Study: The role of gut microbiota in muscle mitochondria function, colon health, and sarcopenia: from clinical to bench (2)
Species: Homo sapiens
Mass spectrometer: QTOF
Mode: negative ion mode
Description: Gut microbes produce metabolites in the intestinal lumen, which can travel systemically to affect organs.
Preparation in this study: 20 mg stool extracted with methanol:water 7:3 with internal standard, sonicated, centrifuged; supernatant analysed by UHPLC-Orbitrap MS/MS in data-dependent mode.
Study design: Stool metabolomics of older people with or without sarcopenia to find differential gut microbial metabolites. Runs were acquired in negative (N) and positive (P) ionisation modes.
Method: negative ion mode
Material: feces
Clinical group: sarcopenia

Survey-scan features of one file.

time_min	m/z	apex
4.08	407.124	1.2e3
4.08	409.139	1.2e3
4.08	236.056	1.1e3
4.08	186.056	1.0e3
4.08	289.044	9.6e2
4.08	142.066	9.0e2
4.08	262.025	6.3e2
4.08	172.040	5.0e2
4.08	160.040	4.8e2
4.08	365.113	4.2e2
4.08	983.990	2.7e2
4.09	127.871	1.0e3
4.09	191.046	8.2e2
4.09	324.014	6.7e2
4.10	193.050	6.8e2
4.10	398.156	3.0e2
4.12	319.129	9.3e2
4.12	241.145	7.2e2
4.12	271.155	2.6e2
4.12	141.093	7.0e2
4.12	259.049	4.1e2
4.12	243.124	4.1e2
4.13	185.082	8.0e2
4.13	217.851	4.1e2
4.13	199.098	3.4e2
4.13	195.770	3.4e2
4.13	337.175	3.3e2
4.14	275.178	4.3e2
4.14	119.947	3.6e2
4.14	514.892	2.6e2
4.15	229.108	8.3e2
4.15	195.933	5.8e2
4.16	283.098	5.6e2
4.16	491.227	5.3e2
4.17	289.165	1.2e3
4.17	275.136	6.0e2
4.17	195.029	5.8e2
4.17	168.887	4.8e2
4.17	239.108	4.5e2
4.17	258.819	3.8e2
4.17	184.880	3.1e2
4.17	257.138	3.0e2
4.17	504.194	5.2e2
4.17	489.211	3.8e2
4.18	609.326	4.2e2
4.18	495.258	3.3e2
4.18	359.206	2.6e2
4.18	129.056	2.5e2
4.19	359.149	6.1e2
4.19	170.885	4.3e2
4.19	983.990	2.5e2
4.20	1036.994	2.6e2
4.21	209.949	1.0e3
4.21	243.898	5.4e2
4.21	335.107	4.2e2
4.22	245.139	1.1e3
4.22	187.861	4.3e2
4.22	201.889	3.9e2
4.22	339.118	3.9e2
4.22	166.866	3.8e2
4.22	201.025	2.8e2
4.22	337.120	9.3e2
4.22	225.927	8.8e2
4.22	364.140	7.9e2
4.22	361.164	6.5e2
4.22	363.180	6.0e2
4.22	203.832	5.4e2
4.22	463.980	5.0e2
4.22	914.385	4.4e2
4.22	181.839	2.3e2
4.23	98.066	2.4e2
4.24	243.124	8.9e2
4.24	241.107	3.0e2
4.25	241.144	8.7e2
4.25	287.149	4.1e2
4.25	983.991	2.7e2
4.26	301.164	3.4e2
4.27	413.091	6.2e2
4.27	475.964	6.0e2
4.27	166.041	5.7e2
4.27	199.098	5.4e2
4.27	271.155	5.3e2
4.28	149.009	8.5e2
4.28	241.120	7.3e2
4.28	351.099	6.9e2
4.28	259.049	5.2e2
4.28	439.987	5.2e2
4.28	477.961	5.0e2
4.28	313.949	4.2e2
4.28	213.113	4.1e2
4.29	159.068	3.0e2
4.30	319.129	4.8e2
4.30	360.109	3.6e2
4.31	237.124	5.7e2
4.31	256.821	3.8e2
4.32	198.907	4.0e2
4.32	393.893	3.7e2
4.32	363.180	3.4e2
4.32	293.102	5.5e2
4.33	164.066	9.5e2
